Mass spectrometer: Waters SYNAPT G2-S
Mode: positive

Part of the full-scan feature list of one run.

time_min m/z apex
13.50 791.559 1.5e4
13.58 813.684 1.0e6
13.58 659.482 6.7e4
13.58 637.469 6.6e4
13.58 681.494 6.4e4
13.58 703.507 5.7e4
13.58 615.455 5.4e4
13.58 593.441 4.7e4
13.58 571.428 3.8e4
13.58 549.416 2.6e4
13.58 527.401 1.6e4
13.58 1124.825 1.6e4
13.58 1168.850 1.5e4
13.63 787.668 2.2e5
13.63 591.496 7.6e4
13.63 758.222 6.8e4
13.63 578.659 3.2e4
13.63 607.467 3.1e4
13.63 1080.798 1.9e4
13.63 904.693 1.8e4
13.63 992.745 1.7e4
13.63 1036.772 1.7e4
13.63 948.719 1.7e4
13.68 413.266 1.2e5
13.68 313.273 5.9e4
13.68 429.240 5.3e4
13.68 149.023 3.5e4
13.68 767.599 2.4e4
13.68 816.641 2.2e4
13.68 860.666 1.6e4
13.73 577.519 1.8e5
13.73 617.512 1.8e5
13.73 633.486 8.2e4
13.73 683.501 4.8e4
13.73 341.304 3.4e4
13.73 217.018 3.1e4
13.78 441.297 1.2e5
13.78 339.289 9.1e4
13.78 457.272 4.9e4
13.78 455.313 2.3e4
13.78 127.148 2.1e4
13.78 419.315 1.9e4
13.78 275.164 1.5e4
13.83 338.342 4.1e5
13.83 643.526 1.8e5
13.83 603.533 1.7e5
13.83 659.496 9.7e4
13.83 321.315 2.5e4
13.83 425.326 2.2e4
13.83 693.564 2.1e4
13.83 703.547 2.1e4
13.83 698.592 1.8e4
13.88 282.279 5.0e4
13.88 566.554 2.9e4
13.88 588.535 2.6e4
13.88 283.263 2.6e4
13.88 469.330 1.6e4
13.93 684.571 4.7e4
13.93 642.579 3.3e4
13.93 605.513 1.5e4
13.98 640.587 1.8e4
14.06 666.603 2.8e4
14.06 495.266 1.9e4
14.06 733.535 1.7e4
14.06 717.562 1.5e4
14.11 522.597 1.1e5
14.11 593.598 7.0e4
14.11 615.580 3.1e4
14.11 692.618 1.9e4
14.11 731.578 1.6e4
14.16 668.617 3.3e4
14.21 647.459 3.0e5
14.21 832.241 1.5e5
14.21 750.407 4.4e4
14.21 694.633 3.3e4
14.26 761.573 2.1e4
14.26 745.593 1.7e4
14.31 550.628 1.2e6
14.31 624.629 2.8e4
14.31 696.648 2.2e4
14.31 795.630 1.8e4
14.31 467.373 1.6e4
14.31 311.294 1.5e4
14.36 663.453 2.0e5
14.36 705.502 8.4e4
14.36 607.391 3.9e4
14.36 551.329 3.3e4
14.36 579.534 3.3e4
14.36 619.526 2.0e4
14.36 685.435 2.0e4
14.36 813.597 1.6e4
14.42 605.546 3.3e4
14.42 684.203 2.2e4
14.42 589.480 1.4e4
14.42 537.534 1.4e4
14.47 630.617 2.9e5
14.47 670.611 2.5e5
14.47 721.594 1.4e4
14.54 310.310 6.2e4
14.54 765.556 6.1e4
14.54 594.587 2.8e4
14.54 328.321 2.3e4
14.59 719.522 2.6e4
14.65 906.260 1.5e5
14.65 621.487 6.9e4
14.65 565.566 3.2e4
14.65 661.533 2.3e4
14.65 677.511 2.3e4
14.65 759.564 2.2e4
14.65 656.582 2.1e4
14.65 587.548 1.5e4
14.70 383.317 2.5e4
14.70 682.600 1.6e4
14.70 687.552 1.5e4
14.80 789.606 1.5e4
14.90 607.565 2.5e4
14.90 647.558 1.6e4
15.03 980.280 1.5e5
15.03 632.634 4.0e4
15.03 672.626 3.0e4
15.08 904.832 2.8e4
15.13 930.849 2.6e4
15.13 689.568 2.1e4
15.13 705.541 1.9e4
15.13 684.614 1.9e4
15.13 411.347 1.6e4
15.13 715.583 1.4e4
15.18 757.575 1.5e4
15.28 729.598 1.4e4
15.33 1054.298 1.9e5
15.33 906.849 3.9e4
15.38 771.590 2.3e4
15.38 755.616 2.3e4
15.38 750.660 2.2e4
15.43 932.863 3.7e4
15.43 929.721 3.1e4
15.43 913.743 2.7e4
15.43 733.573 2.6e4
15.43 797.607 1.6e4
15.43 908.790 1.5e4
15.51 573.488 7.2e4
15.51 759.590 5.6e4
15.51 743.616 5.5e4
15.51 717.598 3.0e4
15.51 712.645 2.4e4
15.51 958.879 2.1e4
15.51 439.378 1.8e4
15.51 776.676 1.5e4
15.51 781.631 1.4e4
15.56 599.504 1.2e6
15.56 601.513 8.1e4
15.56 738.660 5.6e4
15.56 649.613 1.5e4
15.56 842.713 1.5e4
15.61 1129.318 1.9e5
15.61 1128.318 1.6e5
15.61 764.676 1.1e5
15.61 769.631 8.4e4
15.61 785.606 6.9e4
15.61 533.530 6.2e4
15.61 507.513 3.7e4
15.61 625.520 2.7e4
15.61 726.661 2.2e4
15.61 731.614 2.2e4
15.61 747.587 1.8e4
15.66 790.692 8.0e4
15.66 795.647 6.4e4
15.66 811.622 6.2e4
15.66 934.878 2.5e4
15.71 752.677 1.1e5
15.71 757.632 9.7e4
15.71 773.606 8.2e4
15.71 479.409 1.8e4
15.76 778.692 2.0e5
15.76 783.648 1.5e5
15.76 799.622 1.2e5
15.76 519.441 6.1e4
15.76 816.707 3.0e4
15.76 837.638 2.1e4
15.76 821.663 2.0e4
15.76 856.724 1.6e4
15.76 960.894 1.5e4
15.76 915.685 1.4e4
15.81 601.519 8.2e4
15.81 663.629 3.0e4
15.81 927.662 2.3e4
15.81 627.535 2.0e4
15.81 521.529 1.9e4
15.81 894.754 1.9e4
15.81 547.544 1.6e4
15.86 788.895 1.9e5
15.86 804.708 1.0e5
15.86 740.676 7.5e4
15.86 533.456 7.3e4
15.86 825.637 7.2e4
15.86 809.663 7.1e4
15.86 745.631 6.7e4
15.86 467.409 5.5e4
15.86 761.605 5.5e4
15.86 689.644 1.5e4
15.91 766.691 4.1e5
15.91 771.647 3.1e5
15.91 787.621 2.4e5
15.91 493.425 1.2e5
15.91 830.722 2.7e4
15.91 851.653 1.8e4
15.91 835.679 1.8e4
15.99 792.708 6.8e5
15.99 797.663 3.5e5
15.99 813.637 2.9e5
15.99 759.647 8.6e4
15.99 775.621 7.2e4
15.99 977.798 2.2e4
15.99 677.644 2.1e4
16.04 818.723 4.5e5
16.04 547.472 3.6e5
16.04 823.679 2.0e5
16.04 839.653 2.0e5
16.04 754.692 1.4e5
16.04 896.770 1.0e5
16.04 481.425 7.6e4
16.04 917.700 4.9e4
16.04 561.561 4.6e4
16.04 901.726 4.2e4
16.04 879.743 2.5e4
16.04 713.679 1.7e4
16.04 356.071 1.4e4
16.09 780.707 7.4e5
16.09 785.663 3.6e5
16.09 801.637 2.9e5
16.09 507.441 1.5e5
16.09 844.739 1.2e5
16.09 849.694 5.2e4
16.09 865.667 4.8e4
16.09 535.544 4.1e4
16.09 870.752 3.6e4
16.09 891.678 1.7e4
16.09 875.708 1.7e4
16.14 806.723 1.0e6
16.14 535.473 7.1e5
16.14 811.679 4.8e5
16.14 827.653 4.0e5
16.14 691.660 2.2e4
16.14 1021.805 1.7e4
16.14 965.838 1.5e4
16.19 768.707 5.1e5
16.19 495.441 4.0e5
16.19 832.739 4.0e5
16.19 773.662 2.7e5
16.19 789.637 1.9e5
16.19 561.488 1.7e5
16.19 837.694 1.7e5
16.19 853.668 1.5e5
16.24 794.722 1.9e6
16.24 799.678 7.7e5
16.24 815.653 6.4e5
16.24 521.457 6.1e5
16.24 858.755 5.9e4
16.24 818.659 2.6e4
16.24 863.710 2.3e4
16.24 879.685 2.3e4
16.24 549.559 2.2e4
16.29 820.738 2.4e6
16.29 825.695 8.8e5
16.29 841.667 7.9e5
16.29 1005.830 5.0e4
16.29 285.242 2.9e4
16.34 846.754 1.0e6
16.34 782.723 6.3e5
16.34 509.456 4.9e5
16.34 851.710 3.1e5
16.34 898.785 2.9e5
16.34 867.684 2.7e5
16.34 872.770 2.4e5
16.34 787.679 2.3e5
16.34 803.652 1.8e5
16.34 903.744 9.1e4
16.34 919.716 9.1e4
16.34 877.725 7.8e4
16.34 893.699 7.3e4
16.34 599.503 5.3e4
16.34 573.488 4.7e4
16.34 311.258 4.5e4
16.40 808.738 1.8e6
16.40 813.695 7.1e5
16.40 829.669 6.3e5
16.47 834.755 1.8e6
16.47 839.709 6.0e5
16.47 855.684 5.3e5
16.47 860.770 4.6e5
16.47 865.726 1.4e5
16.47 881.700 1.3e5
16.47 563.576 3.8e4
16.47 589.592 3.7e4
16.47 299.258 3.6e4
16.52 523.471 1.7e6
16.52 796.738 1.5e6
16.52 801.694 4.9e5
16.52 817.668 3.9e5
16.52 886.786 5.4e4
16.52 907.717 1.8e4
16.52 891.742 1.8e4
16.57 822.754 3.6e6
16.57 549.488 1.8e6
16.57 827.709 9.2e5
16.57 843.684 9.1e5
16.57 900.801 7.0e5
16.57 601.519 3.1e5
16.57 905.756 1.6e5
16.57 921.731 1.5e5
16.57 1033.862 4.6e4
16.57 653.571 3.3e4
16.57 932.795 3.2e4
16.57 947.764 3.0e4
16.57 625.540 1.7e4
16.57 1049.835 1.4e4
16.57 709.597 1.4e4
16.63 848.771 3.2e6
16.63 874.787 1.1e6
16.63 853.725 7.3e5
16.63 575.502 6.7e5
16.63 869.699 5.9e5
16.63 879.742 2.8e5
16.63 895.715 2.5e5
16.63 313.273 1.4e5
16.63 339.289 6.7e4
16.68 836.770 2.4e6
16.68 537.488 1.6e6
16.68 810.755 1.3e6
16.68 815.710 4.5e5
16.68 831.684 3.8e5
16.68 577.590 2.3e4
16.73 862.787 1.2e6
16.73 563.503 1.1e6
16.73 841.725 7.6e5
16.73 857.699 6.1e5
16.73 867.741 3.6e5
16.73 883.715 3.2e5
16.73 589.518 1.2e5
16.73 327.289 2.9e4
16.73 926.818 2.7e4
16.78 888.801 2.3e5
16.78 893.756 7.6e4
16.78 909.731 7.1e4
16.78 617.622 3.1e4
16.83 551.503 3.8e6
16.83 850.785 2.8e6
16.83 824.770 2.2e6
16.83 577.518 2.1e6
16.83 902.817 1.7e6
16.83 603.535 1.5e6
16.83 855.741 7.4e5
16.83 829.726 6.5e5
16.83 871.714 5.8e5
16.83 845.699 5.1e5
16.83 907.772 3.9e5
16.83 923.746 3.6e5
16.83 959.825 5.6e4
16.83 653.572 3.6e4
16.83 919.833 3.2e4
16.83 914.817 3.1e4
16.83 265.253 2.4e4
16.83 1061.892 1.6e4
16.88 876.800 2.1e6
16.88 881.757 5.6e5
16.88 897.731 4.9e5
16.88 591.607 3.7e4
16.88 341.305 2.9e4
16.96 838.785 9.5e5
16.96 864.800 9.3e5
16.96 565.518 8.8e5
16.96 843.741 3.6e5
16.96 859.714 2.9e5
16.96 928.832 6.0e4
16.96 629.550 2.2e4
16.96 949.761 2.1e4
16.96 933.788 1.9e4
17.01 890.817 3.9e5
17.01 869.756 3.1e5
17.01 885.730 3.0e5
17.01 591.535 2.7e5
17.01 369.351 2.2e5
17.01 895.772 1.3e5
17.01 911.746 1.3e5
17.01 916.833 7.0e4
17.01 617.550 3.3e4
17.01 921.788 2.6e4
17.01 537.524 2.0e4
17.06 563.540 6.4e4
17.06 937.762 2.6e4
17.06 589.555 2.4e4
17.06 942.849 1.5e4
17.11 878.818 1.1e6
17.11 579.534 1.1e6
17.11 852.801 9.6e5
17.11 605.550 5.9e5
17.11 883.772 3.8e5
17.11 857.756 3.6e5
17.11 899.746 3.3e5
17.11 873.730 2.8e5
